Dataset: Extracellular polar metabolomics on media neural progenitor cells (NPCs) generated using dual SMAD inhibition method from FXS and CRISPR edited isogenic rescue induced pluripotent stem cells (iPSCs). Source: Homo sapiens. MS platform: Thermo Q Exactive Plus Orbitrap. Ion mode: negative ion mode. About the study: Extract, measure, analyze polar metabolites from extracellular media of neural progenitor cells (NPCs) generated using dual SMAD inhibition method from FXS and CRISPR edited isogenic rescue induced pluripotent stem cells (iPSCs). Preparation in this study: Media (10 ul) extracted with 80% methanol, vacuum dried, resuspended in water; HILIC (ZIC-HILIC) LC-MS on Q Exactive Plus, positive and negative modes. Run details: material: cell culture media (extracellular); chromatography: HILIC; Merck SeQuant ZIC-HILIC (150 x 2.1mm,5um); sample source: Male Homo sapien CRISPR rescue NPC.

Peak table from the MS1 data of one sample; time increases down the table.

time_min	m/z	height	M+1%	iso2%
11.24	228.915	7.2e4	-	-
11.24	232.937	6.4e4	-	-
11.24	252.931	6.2e4	-	-
11.24	180.957	5.5e4	-	-
11.26	97.028	3.5e5	-	-
11.26	198.954	5.7e4	-	-
11.26	152.970	5.5e4	-	-
11.29	133.051	5.0e5	-	-
11.29	149.046	4.0e5	-	-
11.29	160.051	3.2e5	-	-
11.29	177.077	2.9e5	-	-
11.29	120.019	1.9e5	-	-
11.29	94.976	1.8e5	-	-
11.29	135.030	1.7e5	-	-
11.29	96.055	1.4e5	-	-
11.29	172.949	1.3e5	-	-
11.29	211.073	1.2e5	-	-
11.29	170.046	1.1e5	-	-
11.29	135.019	1.1e5	-	-
11.29	134.959	9.6e4	-	-
11.29	149.035	9.1e4	-	-
11.29	142.040	8.7e4	-	-
11.29	100.003	8.3e4	-	-
11.29	137.071	8.0e4	-	-
11.29	153.030	7.7e4	-	-
11.29	141.066	7.7e4	-	-
11.29	176.082	7.0e4	-	-
11.31	311.902	3.4e5	-	-
11.31	364.889	1.1e5	-	-
11.31	122.043	5.7e4	-	-
11.33	184.937	7.9e4	-	-
11.36	139.003	5.9e4	-	-
11.38	133.050	6.3e5	-	-
11.38	147.067	4.9e5	-	-
11.38	146.035	3.3e5	-	-
11.38	173.046	3.2e5	-	-
11.38	119.024	3.2e5	-	-
11.38	144.056	3.1e5	-	-
11.38	94.003	2.7e5	-	-
11.38	164.046	2.4e5	-	-
11.38	135.030	2.2e5	-	-
11.38	178.061	1.9e5	-	-
11.38	200.057	1.7e5	-	-
11.38	174.066	1.6e5	-	-
11.38	228.089	1.5e5	-	-
11.38	96.055	1.5e5	-	-
11.38	161.082	1.4e5	-	-
11.38	132.019	1.4e5	-	-
11.38	191.093	1.3e5	-	-
11.38	212.094	1.3e5	-	-
11.38	135.067	1.2e5	-	-
11.38	119.060	1.2e5	-	-
11.38	134.972	1.2e5	-	-
11.38	241.084	1.2e5	-	-
11.38	205.072	1.1e5	-	-
11.38	135.019	1.1e5	-	-
11.38	199.062	1.1e5	-	-
11.38	185.046	1.0e5	-	-
11.38	203.057	1.0e5	-	-
11.38	98.035	9.8e4	-	-
11.38	203.093	9.4e4	-	-
11.38	175.953	9.3e4	-	-
11.38	151.061	9.0e4	-	-
11.38	140.071	8.9e4	-	-
11.38	84.019	8.7e4	-	-
11.38	189.041	8.4e4	-	-
11.38	110.043	8.3e4	-	-
11.38	352.858	8.2e4	32	-
11.38	177.041	8.0e4	-	-
11.38	117.045	7.6e4	-	-
11.38	123.030	7.4e4	-	-
11.38	126.019	7.4e4	-	-
11.38	94.040	7.3e4	-	-
11.38	78.973	7.0e4	-	-
11.38	218.068	7.0e4	-	-
11.38	92.974	6.7e4	-	-
11.38	137.071	6.1e4	-	-
11.38	181.050	5.9e4	-	-
11.38	269.116	5.6e4	-	-
11.38	122.054	5.6e4	-	-
11.41	176.046	1.1e5	-	-
11.41	199.073	8.9e4	-	-
11.41	173.961	6.7e4	-	-
11.43	133.050	3.7e5	-	-
11.43	235.921	7.7e4	-	-
11.43	120.995	6.1e4	-	-
11.46	116.024	1.6e5	-	-
11.46	158.035	9.7e4	-	-
11.46	234.933	7.2e4	-	-
11.48	196.062	1.3e5	-	-
11.48	172.969	1.3e5	-	-
11.48	131.081	9.6e4	-	-
11.50	94.982	1.7e5	-	-
11.50	94.976	1.6e5	-	-
11.53	293.891	4.2e5	-	-
11.55	107.024	4.5e5	-	-
11.55	172.965	1.3e5	-	-
11.55	165.077	9.5e4	-	-
11.55	147.055	7.6e4	-	-
11.55	153.030	6.9e4	-	-
11.55	217.073	6.7e4	-	-
11.55	107.049	6.1e4	-	-
11.58	133.051	4.0e5	-	-
11.58	172.969	1.4e5	-	-
11.58	172.951	1.4e5	-	-
11.58	162.030	7.3e4	-	-
11.58	180.077	5.5e4	-	-
11.60	94.992	3.5e5	-	-
11.60	172.949	1.4e5	-	-
11.60	95.012	9.8e4	-	-
11.62	149.035	7.7e4	-	-
11.62	212.937	6.2e4	-	-
11.70	79.956	5.7e4	-	-
11.70	173.961	5.5e4	-	-
11.70	156.066	5.4e4	-	-
11.72	94.983	2.2e5	-	-
11.72	172.965	1.4e5	-	-
11.72	172.969	1.3e5	-	-
11.72	114.027	5.5e4	-	-
11.74	232.937	6.1e4	-	-
11.77	172.949	1.3e5	-	-
11.82	239.871	1.9e5	-	-
11.82	320.851	5.6e4	-	-
11.84	237.871	3.9e5	-	-
11.84	234.872	3.2e5	-	-
11.84	242.873	2.0e5	-	-
11.84	318.848	1.7e5	-	-
11.84	315.849	1.2e5	-	-
11.84	312.850	1.1e5	11	65
11.84	94.988	7.1e4	-	-
11.84	94.970	6.2e4	-	-
11.85	238.870	3.7e5	-	-
11.87	240.871	5.3e5	-	-
11.87	236.870	2.0e5	-	-
11.87	316.848	1.3e5	-	-
11.87	317.849	7.0e4	-	-
11.87	156.954	6.1e4	-	-
11.87	386.034	1.6e5	12	9
11.91	232.937	7.2e4	-	-
11.94	133.051	3.6e5	-	-
11.94	172.969	1.2e5	-	-
11.94	96.055	7.1e4	-	-
11.94	158.071	6.0e4	-	-
11.94	191.093	5.8e4	-	-
11.96	138.030	9.7e4	-	-
11.96	204.088	6.3e4	-	-
11.96	158.035	5.8e4	-	-
11.96	151.061	5.7e4	-	-
11.96	199.073	5.6e4	-	-
11.96	140.045	5.6e4	-	-
11.96	165.077	5.5e4	-	-
12.01	136.935	7.2e4	-	-
12.03	135.944	6.2e5	-	-
12.03	94.992	3.8e5	-	-
12.08	172.969	1.6e5	-	-
12.08	172.965	1.2e5	-	-
12.08	78.973	6.9e4	-	-
12.08	220.101	6.5e4	-	-
12.13	94.985	6.5e4	-	-
12.15	94.992	4.2e5	-	-
12.15	135.030	1.3e5	-	-
12.15	133.059	7.4e4	-	-
12.15	232.937	6.7e4	-	-
12.15	172.051	6.3e4	-	-
12.15	191.093	5.9e4	-	-
12.15	213.078	5.8e4	-	-
12.15	135.067	5.6e4	-	-
12.15	203.093	5.6e4	-	-
12.15	151.061	5.4e4	-	-
12.18	94.976	1.5e5	-	-
12.20	91.039	6.6e4	-	-
12.23	170.942	5.2e5	-	-
12.23	88.969	9.4e4	-	-
12.23	392.864	9.3e4	-	-
12.25	170.082	6.8e4	-	-
12.25	94.970	6.2e4	-	-
12.28	133.050	3.8e5	-	-
12.28	94.003	1.0e5	-	-
12.28	132.019	9.1e4	-	-
12.28	204.088	8.7e4	-	-
12.28	205.072	8.5e4	-	-
12.28	146.054	8.5e4	-	-
12.28	135.067	7.3e4	-	-
12.28	110.043	7.3e4	-	-
12.28	199.061	6.8e4	-	-
12.28	169.051	6.3e4	-	-
12.28	185.046	5.9e4	-	-
12.28	151.061	5.8e4	-	-
12.28	191.093	5.8e4	-	-
12.28	213.078	5.7e4	-	-
12.28	79.029	5.6e4	-	-
12.32	232.936	6.2e4	-	-
12.32	173.961	5.5e4	-	-
12.35	140.045	6.7e4	-	-
12.35	235.953	5.8e4	-	-
12.37	154.940	6.2e4	-	-
12.40	118.050	8.7e4	-	-
12.42	95.012	8.0e4	-	-
12.49	209.009	1.9e5	-	-
12.49	165.018	1.9e5	-	-
